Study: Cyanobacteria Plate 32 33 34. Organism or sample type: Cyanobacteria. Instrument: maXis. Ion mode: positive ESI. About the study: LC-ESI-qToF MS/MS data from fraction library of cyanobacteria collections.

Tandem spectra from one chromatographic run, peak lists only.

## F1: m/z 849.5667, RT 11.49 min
509.311 : 4%
723.424 : 1%
724.421 : 1%
782.492 : 1%
847.554 : 1%
849.566 : 100%

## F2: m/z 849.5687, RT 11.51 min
341.268 : 1%
342.267 : 1%
343.273 : 1%
509.305 : 2%
577.368 : 2%
723.432 : 1%
724.440 : 1%
845.500 : 1%
845.601 : 1%
846.635 : 1%
849.569 : 100%

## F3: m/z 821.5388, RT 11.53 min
129.054 : 1%
381.256 : 1%
421.327 : 2%
495.288 : 2%
509.309 : 1%
549.341 : 3%
621.425 : 2%
695.395 : 2%
696.402 : 1%
821.538 : 100%

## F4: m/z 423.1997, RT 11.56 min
251.046 : 1%
360.231 : 2%
385.283 : 4%
403.301 : 1%
421.329 : 40%
421.394 : 2%
423.201 : 100%

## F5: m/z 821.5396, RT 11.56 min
421.329 : 2%
422.338 : 1%
495.285 : 1%
496.291 : 1%
621.432 : 2%
622.446 : 1%
695.405 : 1%
696.403 : 1%
818.575 : 1%
821.538 : 100%

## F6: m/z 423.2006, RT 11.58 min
251.046 : 1%
252.049 : 2%
385.285 : 1%
421.329 : 32%
421.412 : 1%
423.201 : 100%

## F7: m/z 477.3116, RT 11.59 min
174.981 : 8%
196.998 : 7%
202.934 : 12%
204.929 : 8%
220.944 : 9%
338.171 : 7%
343.218 : 7%
437.135 : 9%
439.130 : 5%
440.147 : 10%
455.139 : 14%
456.143 : 8%
475.320 : 7%
475.385 : 9%
477.311 : 100%

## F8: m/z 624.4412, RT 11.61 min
495.297 : 5%
496.300 : 3%
621.435 : 100%
622.439 : 69%
624.438 : 3%

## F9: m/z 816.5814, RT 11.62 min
111.043 : 65%
129.051 : 45%
201.109 : 100%
215.142 : 41%
327.251 : 51%
341.267 : 42%
421.332 : 94%
495.285 : 70%
528.356 : 61%
541.372 : 50%
621.432 : 58%

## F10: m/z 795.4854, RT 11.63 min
129.057 : 2%
337.154 : 3%
407.313 : 2%
795.486 : 100%

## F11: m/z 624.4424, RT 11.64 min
495.292 : 5%
496.297 : 2%
621.433 : 100%
622.436 : 81%
624.444 : 4%

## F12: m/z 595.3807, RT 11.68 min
204.123 : 4%
255.119 : 3%
255.187 : 6%
367.247 : 7%
469.239 : 6%
595.382 : 100%

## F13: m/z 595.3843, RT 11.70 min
124.093 : 3%
226.954 : 4%
323.185 : 3%
327.252 : 4%
469.239 : 3%
509.312 : 4%
510.316 : 3%
595.385 : 100%

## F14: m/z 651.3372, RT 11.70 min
172.099 : 13%
254.100 : 8%
581.362 : 4%
648.731 : 6%
649.465 : 60%
649.621 : 5%
651.340 : 100%

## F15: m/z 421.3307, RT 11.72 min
421.213 : 2%
421.330 : 100%

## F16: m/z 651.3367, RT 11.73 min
172.096 : 7%
254.099 : 5%
421.334 : 8%
523.327 : 6%
648.455 : 4%
649.467 : 76%
651.337 : 100%

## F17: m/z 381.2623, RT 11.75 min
302.215 : 4%
381.262 : 100%

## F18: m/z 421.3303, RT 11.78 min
251.047 : 2%
402.236 : 2%
421.331 : 100%

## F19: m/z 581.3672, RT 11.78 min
111.043 : 2%
124.087 : 7%
175.015 : 3%
226.949 : 2%
254.286 : 4%
455.218 : 5%
456.238 : 3%
492.548 : 2%
495.297 : 4%
579.348 : 5%
581.368 : 100%

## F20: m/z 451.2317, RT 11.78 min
175.014 : 18%
251.050 : 6%
381.258 : 4%
413.184 : 33%
449.363 : 14%
451.230 : 100%

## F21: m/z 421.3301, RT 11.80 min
153.074 : 1%
252.054 : 2%
421.331 : 100%

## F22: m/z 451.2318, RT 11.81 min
175.017 : 11%
251.052 : 12%
413.186 : 20%
413.263 : 7%
449.360 : 21%
451.231 : 100%

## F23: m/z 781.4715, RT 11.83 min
166.097 : 3%
381.262 : 12%
421.329 : 3%
495.293 : 4%
645.342 : 4%
655.344 : 6%
779.467 : 5%
781.473 : 100%

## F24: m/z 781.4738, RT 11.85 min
381.258 : 5%
382.258 : 4%
645.340 : 4%
781.474 : 100%

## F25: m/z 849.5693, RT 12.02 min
341.269 : 1%
509.309 : 2%
577.369 : 1%
578.369 : 1%
723.429 : 1%
781.468 : 3%
849.569 : 100%

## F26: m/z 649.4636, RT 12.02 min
172.099 : 6%
254.099 : 8%
363.254 : 8%
421.320 : 8%
523.321 : 8%
581.363 : 14%
647.480 : 10%
649.463 : 100%

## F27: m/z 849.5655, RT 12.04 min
509.308 : 2%
577.370 : 1%
723.420 : 2%
724.432 : 2%
781.459 : 4%
845.615 : 2%
849.566 : 100%

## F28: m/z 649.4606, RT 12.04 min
172.096 : 10%
254.098 : 7%
509.317 : 5%
647.457 : 19%
649.458 : 100%

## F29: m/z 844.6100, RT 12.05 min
201.111 : 53%
215.126 : 83%
341.264 : 100%
844.609 : 83%

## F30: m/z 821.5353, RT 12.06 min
129.053 : 1%
367.246 : 1%
421.330 : 3%
495.290 : 2%
496.297 : 1%
509.305 : 1%
549.338 : 2%
550.334 : 1%
695.390 : 2%
696.400 : 2%
819.539 : 1%
821.535 : 100%

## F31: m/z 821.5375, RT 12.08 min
421.327 : 3%
422.332 : 2%
495.294 : 4%
550.346 : 1%
621.430 : 1%
695.396 : 4%
696.405 : 1%
821.536 : 100%

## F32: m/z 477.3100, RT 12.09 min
196.994 : 4%
202.928 : 10%
204.931 : 4%
220.938 : 19%
298.964 : 4%
337.153 : 19%
437.124 : 5%
439.128 : 7%
455.134 : 5%
477.311 : 100%

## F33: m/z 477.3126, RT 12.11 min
196.999 : 4%
202.931 : 5%
220.943 : 19%
230.934 : 4%
337.154 : 12%
455.144 : 4%
475.302 : 4%
477.312 : 100%

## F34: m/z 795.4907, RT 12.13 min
216.144 : 2%
795.491 : 100%

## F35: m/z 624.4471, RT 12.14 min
349.238 : 3%
495.296 : 5%
496.300 : 4%
621.437 : 100%
622.441 : 68%
624.452 : 3%

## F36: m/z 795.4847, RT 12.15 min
129.053 : 2%
226.954 : 3%
509.304 : 2%
791.497 : 3%
793.487 : 2%
795.485 : 100%

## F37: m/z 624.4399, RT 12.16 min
369.151 : 2%
495.295 : 4%
496.298 : 4%
621.434 : 100%
622.437 : 79%
624.438 : 4%

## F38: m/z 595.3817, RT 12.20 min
124.089 : 3%
138.104 : 3%
141.098 : 4%
593.357 : 3%
595.381 : 100%

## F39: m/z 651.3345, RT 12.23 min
172.096 : 6%
254.105 : 10%
495.285 : 4%
523.321 : 4%
581.363 : 10%
649.466 : 54%
651.336 : 100%

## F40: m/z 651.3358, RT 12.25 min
172.094 : 8%
254.098 : 11%
421.331 : 6%
437.207 : 4%
581.365 : 5%
649.403 : 4%
649.464 : 73%
651.337 : 100%
